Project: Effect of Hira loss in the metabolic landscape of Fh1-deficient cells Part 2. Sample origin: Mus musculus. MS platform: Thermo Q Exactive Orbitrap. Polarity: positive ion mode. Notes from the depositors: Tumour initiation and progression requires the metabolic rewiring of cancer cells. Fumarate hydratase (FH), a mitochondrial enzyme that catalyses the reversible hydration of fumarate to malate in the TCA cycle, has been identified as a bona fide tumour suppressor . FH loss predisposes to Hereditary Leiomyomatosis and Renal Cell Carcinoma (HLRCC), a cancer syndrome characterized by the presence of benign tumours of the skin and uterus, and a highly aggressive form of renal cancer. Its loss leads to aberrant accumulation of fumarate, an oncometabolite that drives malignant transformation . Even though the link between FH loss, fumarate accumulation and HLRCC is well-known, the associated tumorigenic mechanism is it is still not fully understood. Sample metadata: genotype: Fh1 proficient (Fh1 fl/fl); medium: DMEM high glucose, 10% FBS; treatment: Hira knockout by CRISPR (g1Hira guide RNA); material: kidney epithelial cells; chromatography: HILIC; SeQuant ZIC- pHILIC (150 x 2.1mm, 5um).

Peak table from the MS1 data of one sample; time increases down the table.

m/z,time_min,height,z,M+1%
245.150,10.02,1.3e5,-,-
254.994,10.02,1.2e5,-,-
246.133,10.02,1.1e5,-,-
212.112,10.04,1.9e5,-,-
405.172,10.04,1.5e5,-,-
323.110,10.04,1.3e5,-,-
179.128,10.04,1.3e5,-,-
123.040,10.04,1.1e5,-,-
322.154,10.04,1.1e5,-,-
251.123,10.04,1.1e5,-,-
462.146,10.04,1.1e5,-,-
261.242,10.04,1.1e5,-,-
86.060,10.07,5.1e5,-,-
368.168,10.07,5.0e5,1,15
276.196,10.07,4.2e5,-,-
146.980,10.07,2.8e5,-,-
313.175,10.07,2.6e5,-,-
111.067,10.07,2.6e5,-,-
298.097,10.07,2.5e5,-,-
212.127,10.07,2.4e5,-,-
153.991,10.07,2.4e5,-,-
365.078,10.07,2.3e5,-,-
349.153,10.07,2.2e5,-,-
99.055,10.07,2.0e5,-,-
343.096,10.07,1.6e5,-,-
142.086,10.07,1.4e5,-,-
156.023,10.07,1.4e5,-,-
422.184,10.07,1.2e5,-,-
372.232,10.07,1.1e5,-,-
403.232,10.09,9.8e5,1,20
212.106,10.09,7.5e5,-,-
212.087,10.09,7.2e5,-,-
350.121,10.09,5.8e5,-,-
217.129,10.09,5.0e5,-,-
383.217,10.09,3.7e5,-,-
196.080,10.09,3.5e5,-,-
156.084,10.09,3.3e5,-,-
309.129,10.09,3.1e5,-,-
332.999,10.09,2.9e5,-,-
140.011,10.09,2.6e5,-,-
175.071,10.09,2.6e5,-,-
131.107,10.09,2.4e5,-,-
216.066,10.09,2.0e5,-,-
332.185,10.09,1.7e5,-,-
275.103,10.09,1.6e5,-,-
369.160,10.09,1.5e5,-,-
288.225,10.09,1.5e5,-,-
142.123,10.09,1.1e5,-,-
335.094,10.09,1.1e5,-,-
151.032,10.09,1.1e5,-,-
166.086,10.09,1.1e5,-,-
187.096,10.09,1.1e5,-,-
212.179,10.11,2.9e5,-,-
382.200,10.11,2.8e5,-,-
112.087,10.11,2.5e5,-,-
100.112,10.11,2.2e5,-,-
216.086,10.11,2.2e5,-,-
339.621,10.11,2.2e5,-,-
389.146,10.11,2.1e5,-,-
347.170,10.11,2.0e5,-,-
554.184,10.11,1.7e5,-,-
212.075,10.11,1.6e5,-,-
168.069,10.11,1.6e5,-,-
156.130,10.11,1.4e5,-,-
200.041,10.11,1.3e5,-,-
139.050,10.11,1.2e5,-,-
130.159,10.11,1.2e5,-,-
198.185,10.11,1.2e5,-,-
430.071,10.11,1.0e5,-,-
94.065,10.11,1.0e5,-,-
315.158,10.13,1.3e6,1,13
178.059,10.13,1.1e6,1,9
136.062,10.13,3.6e5,-,-
212.109,10.13,3.2e5,-,-
105.074,10.13,2.7e5,-,-
195.122,10.13,2.0e5,-,-
215.023,10.13,1.8e5,-,-
224.128,10.13,1.6e5,-,-
84.064,10.13,1.4e5,-,-
172.097,10.13,1.4e5,-,-
361.222,10.13,1.3e5,-,-
125.107,10.13,1.2e5,-,-
253.179,10.13,1.2e5,-,-
277.199,10.13,1.2e5,-,-
342.202,10.13,1.1e5,-,-
257.149,10.15,3.3e5,-,-
212.012,10.15,2.1e5,-,-
160.097,10.15,2.0e5,-,-
163.054,10.15,1.6e5,-,-
222.170,10.15,1.4e5,-,-
288.149,10.15,1.3e5,-,-
256.165,10.15,1.3e5,-,-
87.044,10.15,1.2e5,-,-
244.118,10.15,1.1e5,-,-
164.136,10.15,1.1e5,-,-
405.190,10.15,1.0e5,-,-
164.067,10.15,1.0e5,-,-
656.252,10.17,5.6e5,1,29
189.123,10.17,2.6e5,-,-
325.127,10.17,2.4e5,-,-
461.138,10.17,2.3e5,-,-
130.086,10.17,1.9e5,-,-
237.169,10.17,1.6e5,-,-
177.054,10.17,1.5e5,-,-
408.209,10.17,1.3e5,-,-
399.144,10.17,1.1e5,-,-
250.051,10.19,9.6e5,-,-
236.073,10.19,2.8e5,-,-
212.009,10.19,2.7e5,-,-
403.127,10.19,2.6e5,-,-
107.070,10.19,1.6e5,-,-
171.110,10.19,1.6e5,-,-
146.081,10.19,1.3e5,-,-
339.108,10.19,1.2e5,-,-
381.145,10.21,9.7e5,-,-
98.984,10.21,7.8e5,-,-
315.127,10.21,7.2e5,-,-
380.146,10.21,5.6e5,-,-
146.093,10.21,3.5e5,-,-
270.148,10.21,3.2e5,-,-
365.206,10.21,2.3e5,-,-
82.053,10.21,2.1e5,-,-
425.178,10.21,2.1e5,-,-
337.109,10.21,1.7e5,-,-
100.039,10.21,1.2e5,-,-
147.026,10.23,1.0e6,-,-
235.080,10.23,5.1e5,-,-
316.126,10.23,4.8e5,-,-
212.062,10.23,2.0e5,-,-
130.090,10.25,1.2e6,-,-
131.047,10.25,1.1e6,-,-
130.008,10.25,8.5e5,-,-
360.160,10.25,6.7e5,-,-
340.153,10.25,6.7e5,-,-
405.209,10.25,5.1e5,-,-
192.040,10.25,3.5e5,-,-
136.112,10.25,2.9e5,-,-
130.063,10.27,9.3e5,-,-
172.073,10.27,1.8e5,-,-
80.049,10.30,4.3e5,-,-
477.161,10.30,2.1e5,-,-
107.060,10.30,2.0e5,-,-
91.987,10.30,2.0e5,-,-
75.031,10.30,1.2e5,-,-
85.052,10.32,2.1e5,-,-
147.093,10.34,1.1e6,-,-
147.065,10.34,1.1e6,-,-
810.131,10.34,8.9e5,-,-
85.028,10.34,1.9e5,-,-
130.039,10.36,1.1e6,-,-
85.048,10.36,1.1e6,-,-
125.071,10.36,4.2e5,-,-
360.170,10.36,1.7e5,-,-
147.099,10.38,7.8e5,-,-
130.069,10.38,6.7e5,-,-
124.087,10.38,5.2e5,-,-
230.114,10.38,4.8e5,-,-
112.039,10.38,4.3e5,-,-
391.284,10.38,3.6e5,-,-
100.039,10.38,1.3e5,-,-
130.092,10.40,1.1e6,-,-
173.081,10.40,1.6e5,-,-
91.988,10.40,1.2e5,-,-
147.051,10.42,3.5e5,-,-
151.048,10.44,1.2e6,-,-
250.047,10.44,6.8e5,-,-
185.032,10.44,5.3e5,-,-
147.056,10.44,4.9e5,-,-
131.056,10.44,3.9e5,-,-
151.096,10.44,3.0e5,-,-
367.151,10.44,1.2e5,-,-
343.164,10.46,8.0e5,-,-
116.071,10.46,5.4e5,-,-
280.092,10.46,3.0e5,-,-
168.069,10.46,2.3e5,-,-
245.149,10.46,2.1e5,-,-
116.034,10.46,1.9e5,-,-
108.056,10.46,1.9e5,-,-
152.032,10.48,8.0e5,-,-
98.984,10.48,7.8e5,-,-
190.118,10.48,4.5e5,-,-
337.109,10.48,4.1e5,-,-
171.110,10.48,1.3e5,-,-
315.127,10.50,6.8e5,-,-
346.031,10.50,3.0e5,-,-
235.154,10.50,2.3e5,-,-
72.044,10.50,2.0e5,-,-
608.384,10.50,1.5e5,-,-
239.149,10.50,1.5e5,-,-
301.142,10.52,9.3e5,1,18
380.146,10.52,6.5e5,-,-
418.052,10.52,2.5e5,-,-
246.181,10.52,2.3e5,-,-
344.228,10.52,2.3e5,-,-
221.138,10.52,1.8e5,-,-
492.280,10.52,1.4e5,-,-
105.068,10.52,1.4e5,-,-
128.071,10.55,4.3e5,-,-
217.107,10.55,3.2e5,-,-
416.055,10.55,2.3e5,-,-
107.070,10.55,1.9e5,-,-
297.147,10.55,1.7e5,-,-
328.186,10.55,1.4e5,-,-
432.068,10.55,1.4e5,-,-
486.280,10.55,1.2e5,-,-
191.040,10.57,8.4e5,-,-
178.059,10.57,4.1e5,-,-
212.011,10.57,2.7e5,-,-
339.621,10.57,2.0e5,-,-
166.086,10.57,1.4e5,-,-
179.128,10.57,1.4e5,-,-
506.296,10.57,1.3e5,-,-
288.149,10.57,1.3e5,-,-
402.128,10.59,4.0e5,-,-
127.087,10.59,1.8e5,-,-
89.071,10.59,1.7e5,-,-
430.071,10.59,1.4e5,-,-
156.138,10.59,1.3e5,-,-
155.043,10.59,1.3e5,-,-
273.051,10.59,1.2e5,-,-
150.112,10.59,1.1e5,-,-
190.050,10.59,1.1e5,-,-
183.102,10.59,1.1e5,-,-
177.054,10.59,1.1e5,-,-
115.095,10.59,1.1e5,-,-
178.123,10.59,1.0e5,-,-
198.185,10.59,9.9e4,-,-
251.069,10.61,1.0e6,-,-
183.078,10.61,1.8e5,-,-
359.091,10.61,1.4e5,-,-
427.154,10.61,1.2e5,-,-
86.096,10.61,1.2e5,-,-
89.060,10.61,1.1e5,-,-
256.165,10.61,1.1e5,-,-
252.188,10.61,1.0e5,-,-
404.187,10.63,2.2e5,-,-
203.223,10.63,2.2e5,-,-
216.066,10.63,2.1e5,-,-
304.161,10.63,1.7e5,-,-
332.185,10.63,1.7e5,-,-
288.225,10.63,1.6e5,-,-
222.170,10.63,1.6e5,-,-
210.170,10.63,1.3e5,-,-
168.044,10.63,1.3e5,-,-
224.128,10.63,1.1e5,-,-
731.051,10.63,1.1e5,-,-
322.154,10.63,1.1e5,-,-
230.186,10.63,1.1e5,-,-
311.123,10.63,9.6e4,-,-
76.039,10.65,7.4e5,-,-
100.076,10.65,4.6e5,-,-
257.149,10.65,2.6e5,-,-
576.192,10.65,1.9e5,-,-
275.103,10.65,1.6e5,-,-
300.202,10.65,1.4e5,-,-
250.051,10.67,1.2e6,-,-
367.164,10.67,9.6e5,1,20
329.174,10.67,8.6e5,1,12
656.252,10.67,6.4e5,1,26
101.060,10.67,5.9e5,-,-
276.195,10.67,4.5e5,1,22
279.159,10.67,3.1e5,-,-
461.138,10.67,2.7e5,-,-
200.172,10.67,2.2e5,-,-
405.172,10.67,1.8e5,-,-
263.106,10.67,1.7e5,-,-
112.112,10.67,1.5e5,-,-
172.097,10.67,1.5e5,-,-
142.086,10.67,1.4e5,-,-
108.081,10.67,1.2e5,-,-
261.121,10.67,1.1e5,-,-
238.165,10.67,9.9e4,-,-
234.133,10.67,9.8e4,-,-
98.984,10.69,7.5e5,-,-
157.170,10.69,4.4e5,-,-
370.052,10.69,2.9e5,-,-
520.332,10.69,2.6e5,-,-
688.113,10.69,1.7e5,-,-
634.269,10.69,1.4e5,-,-
139.050,10.69,1.3e5,-,-
271.143,10.69,1.3e5,-,-
138.066,10.69,1.2e5,-,-
266.123,10.69,1.2e5,-,-
408.209,10.69,1.2e5,-,-
240.170,10.69,1.1e5,-,-
210.197,10.69,9.9e4,-,-
343.211,10.69,9.8e4,-,-
666.131,10.71,1.0e6,1,26
212.080,10.71,5.1e5,-,-
382.200,10.71,4.8e5,-,-
129.139,10.71,4.0e5,-,-
196.080,10.71,3.9e5,-,-
228.123,10.71,2.1e5,-,-
111.075,10.71,2.0e5,-,-
212.074,10.71,2.0e5,-,-
357.253,10.71,1.9e5,-,-
158.081,10.71,1.9e5,-,-
365.105,10.71,1.6e5,-,-
361.222,10.71,1.4e5,-,-
401.247,10.71,1.3e5,-,-
151.032,10.71,1.2e5,-,-
88.039,10.73,9.5e5,-,-
241.154,10.73,5.2e5,-,-
401.195,10.73,3.1e5,-,-
686.097,10.73,2.9e5,-,-
399.144,10.73,2.7e5,-,-
117.066,10.73,2.4e5,-,-
111.066,10.73,2.3e5,-,-
235.634,10.73,2.1e5,-,-
180.159,10.73,1.7e5,-,-
323.144,10.73,1.3e5,-,-
352.055,10.73,1.3e5,-,-
261.155,10.73,1.3e5,-,-
213.094,10.76,1.1e6,-,-
195.088,10.76,6.3e5,-,-
541.161,10.76,6.1e5,-,-
141.113,10.76,4.0e5,-,-
564.358,10.76,2.0e5,-,-
112.087,10.76,1.9e5,-,-
365.207,10.76,1.8e5,-,-
130.159,10.76,1.6e5,-,-
254.994,10.76,1.6e5,-,-
215.023,10.76,1.5e5,-,-
455.253,10.76,1.3e5,-,-
389.177,10.78,6.1e5,-,-
157.074,10.78,2.6e5,-,-
168.069,10.78,2.5e5,-,-
158.154,10.78,2.4e5,-,-
572.270,10.78,2.2e5,-,-
276.155,10.78,2.1e5,-,-
317.138,10.78,1.7e5,-,-
177.112,10.78,1.4e5,-,-
404.036,10.78,1.1e5,-,-
264.144,10.78,1.1e5,-,-
270.148,10.80,8.7e5,-,-
244.165,10.80,4.4e5,-,-
212.178,10.80,4.1e5,-,-
212.066,10.80,3.6e5,-,-
204.134,10.80,3.5e5,-,-
430.185,10.80,2.3e5,-,-
439.210,10.80,2.2e5,-,-
655.153,10.80,1.9e5,-,-
524.058,10.80,1.4e5,-,-
144.982,10.82,8.6e5,-,-
118.061,10.82,6.8e5,-,-
272.172,10.82,6.7e5,-,-
361.171,10.82,4.8e5,-,-
212.112,10.82,2.9e5,-,-
212.075,10.82,2.9e5,-,-
428.036,10.82,2.7e5,-,-
347.170,10.82,2.2e5,-,-
394.189,10.82,2.0e5,-,-
198.089,10.82,1.6e5,-,-
171.109,10.82,1.5e5,-,-
434.047,10.82,1.4e5,-,-
542.068,10.84,6.4e5,1,27
146.980,10.84,4.4e5,-,-
212.124,10.84,4.1e5,-,-
240.142,10.84,2.9e5,-,-
73.790,10.84,2.6e5,-,-
160.097,10.84,2.3e5,-,-
208.162,10.84,2.1e5,-,-
213.122,10.84,2.0e5,-,-
73.789,10.84,1.8e5,-,-
163.053,10.84,1.6e5,-,-
125.107,10.84,1.5e5,-,-
136.589,10.84,1.5e5,-,-
176.092,10.84,1.4e5,-,-
329.147,10.84,1.4e5,-,-
383.204,10.84,1.2e5,-,-
136.062,10.86,1.0e6,-,-
86.060,10.86,7.8e5,-,-
157.097,10.86,2.8e5,-,-
501.168,10.86,2.5e5,-,-
132.102,10.86,2.4e5,-,-
117.091,10.86,2.2e5,-,-
366.144,10.86,2.1e5,-,-
290.080,10.86,1.8e5,-,-
191.128,10.86,1.7e5,-,-
146.081,10.86,1.6e5,-,-
110.071,10.88,1.2e6,-,-
233.059,10.88,7.1e5,-,-
77.022,10.88,4.0e5,-,-
76.021,10.88,3.8e5,-,-
306.075,10.88,3.4e5,-,-
162.022,10.88,3.4e5,-,-
245.059,10.88,3.3e5,-,-
383.217,10.88,3.2e5,-,-
247.093,10.88,2.2e5,-,-
473.119,10.90,3.1e5,-,-
76.019,10.90,2.4e5,-,-
344.034,10.90,2.2e5,-,-
291.065,10.90,2.0e5,-,-
276.119,10.92,6.3e5,-,-
150.076,10.92,2.9e5,-,-
638.159,10.92,2.7e5,-,-
419.188,10.92,1.6e5,-,-
523.146,10.94,8.7e5,-,-
148.012,10.94,8.0e5,-,-
198.053,10.94,4.5e5,-,-
